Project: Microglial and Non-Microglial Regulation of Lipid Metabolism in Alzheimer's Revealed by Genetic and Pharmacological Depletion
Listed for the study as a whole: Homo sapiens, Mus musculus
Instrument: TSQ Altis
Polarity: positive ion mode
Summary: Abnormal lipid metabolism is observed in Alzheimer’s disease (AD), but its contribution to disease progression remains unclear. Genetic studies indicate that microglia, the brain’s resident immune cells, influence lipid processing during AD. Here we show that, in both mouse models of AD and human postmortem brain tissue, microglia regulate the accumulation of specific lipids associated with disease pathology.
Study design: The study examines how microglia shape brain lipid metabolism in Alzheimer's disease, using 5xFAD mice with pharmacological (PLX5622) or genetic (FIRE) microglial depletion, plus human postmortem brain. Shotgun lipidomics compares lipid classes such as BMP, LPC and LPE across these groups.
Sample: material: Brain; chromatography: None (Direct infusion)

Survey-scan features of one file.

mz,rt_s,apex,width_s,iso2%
828.6,350,4.1e5,30,-
852.5,351,6.2e5,16,-
853.5,351,5.8e5,17,-
660.0,351,4.5e5,17,-
603.4,351,3.8e5,9,-
924.6,352,5.9e5,3,-
786.1,352,4.5e5,4,-
663.3,352,5.7e5,10,-
881.5,352,4.3e5,10,-
778.1,353,3.9e5,6,-
923.0,354,4.5e5,4,-
923.7,354,4.4e5,19,-
744.3,354,4.3e5,12,-
625.0,354,4.1e5,35,-
976.5,355,5.0e5,6,-
698.8,355,4.4e5,10,-
851.6,355,4.3e5,70,-
751.6,356,4.1e5,14,-
731.8,356,3.9e5,8,-
828.3,356,7.6e5,6,-
689.5,357,4.7e5,6,-
710.3,358,1.1e6,5,-
864.6,358,6.0e5,4,-
863.5,358,6.0e5,4,-
651.8,358,4.6e5,5,-
748.6,358,4.3e5,28,-
827.4,359,6.3e5,14,-
710.8,359,5.4e5,16,-
617.4,359,4.1e5,18,-
728.4,360,7.4e5,5,-
867.4,360,4.3e5,19,-
636.3,360,4.2e5,17,-
747.8,360,4.3e5,12,-
831.6,361,8.5e5,5,-
639.3,361,5.0e5,47,-
844.6,361,4.3e5,14,-
912.6,362,5.4e5,9,-
636.8,362,4.3e5,18,-
656.5,363,5.0e5,6,-
710.1,364,4.0e5,17,-
